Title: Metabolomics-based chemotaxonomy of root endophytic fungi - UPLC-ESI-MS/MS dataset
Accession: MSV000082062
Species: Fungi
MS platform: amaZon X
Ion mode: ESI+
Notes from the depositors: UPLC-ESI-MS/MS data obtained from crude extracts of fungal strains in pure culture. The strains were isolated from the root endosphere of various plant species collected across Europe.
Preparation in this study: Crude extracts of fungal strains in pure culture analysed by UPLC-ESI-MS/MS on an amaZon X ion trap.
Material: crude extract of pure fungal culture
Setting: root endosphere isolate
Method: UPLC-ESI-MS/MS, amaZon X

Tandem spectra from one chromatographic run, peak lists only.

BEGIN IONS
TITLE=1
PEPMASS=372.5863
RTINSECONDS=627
282.2869 41
283.2642 100
284.2595 19
300.2927 76
301.2725 17
310.2849 13
311.3797 4
336.3127 8
353.2458 8
354.3163 32
355.3285 6
END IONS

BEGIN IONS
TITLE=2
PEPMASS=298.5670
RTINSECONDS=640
107.0837 9
116.1362 22
127.1665 12
136.8658 15
143.0204 5
163.0844 10
171.9293 18
173.1155 7
180.0219 22
183.1158 27
234.1758 5
244.2722 26
251.2396 5
253.1131 12
261.2337 32
278.8654 11
279.2954 100
279.9330 36
280.1445 31
281.0571 25
281.2079 6
END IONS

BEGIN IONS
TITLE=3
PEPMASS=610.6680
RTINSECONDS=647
480.3503 51
481.3656 17
498.3543 100
499.3456 31
500.3495 4
END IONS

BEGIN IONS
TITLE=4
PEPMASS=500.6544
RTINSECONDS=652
236.1148 8
359.1412 6
481.3556 8
482.3925 100
483.3464 33
484.3593 6
485.2919 24
END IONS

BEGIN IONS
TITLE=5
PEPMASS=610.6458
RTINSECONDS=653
480.3864 26
481.3610 12
498.3715 100
499.3509 27
500.3585 3
END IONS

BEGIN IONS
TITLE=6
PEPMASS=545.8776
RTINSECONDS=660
291.1730 6
335.1784 8
377.3192 72
378.3220 22
382.4453 10
393.3599 18
394.3043 6
403.2103 18
411.2806 12
429.2623 5
464.2061 21
465.1725 10
471.0776 14
472.3823 7
485.4016 7
487.1101 18
502.0847 6
526.3739 13
527.2824 10
528.1572 10
529.2502 100
530.3411 8
END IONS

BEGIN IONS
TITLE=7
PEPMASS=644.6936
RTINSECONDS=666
257.1453 7
301.2197 8
309.0847 5
407.2979 4
459.2578 15
539.2807 5
625.4089 10
626.3790 9
627.3495 100
628.3024 15
END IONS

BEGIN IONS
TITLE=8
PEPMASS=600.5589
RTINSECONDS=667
257.1671 8
265.0958 5
301.1331 7
309.1680 3
415.2223 14
416.2064 3
495.3177 4
539.4176 3
582.4941 3
583.3480 100
584.2456 14
END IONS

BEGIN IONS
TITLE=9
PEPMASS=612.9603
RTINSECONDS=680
482.4019 37
483.3901 17
500.3725 100
501.3801 29
502.3953 5
597.3473 7
END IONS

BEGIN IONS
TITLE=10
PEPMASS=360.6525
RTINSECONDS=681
268.2905 100
269.2988 23
299.1745 4
341.2941 10
342.2387 5
END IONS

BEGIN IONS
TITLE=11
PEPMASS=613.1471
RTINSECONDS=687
415.2151 14
482.3746 25
483.3637 11
484.4106 3
500.4067 100
501.3776 28
502.3542 6
597.3130 33
END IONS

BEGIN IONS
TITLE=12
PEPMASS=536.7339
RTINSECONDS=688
177.0949 4
221.0772 6
230.0824 3
271.1906 4
428.2378 6
436.7158 14
437.2561 9
437.7408 5
527.8293 100
528.2735 48
528.7560 11
END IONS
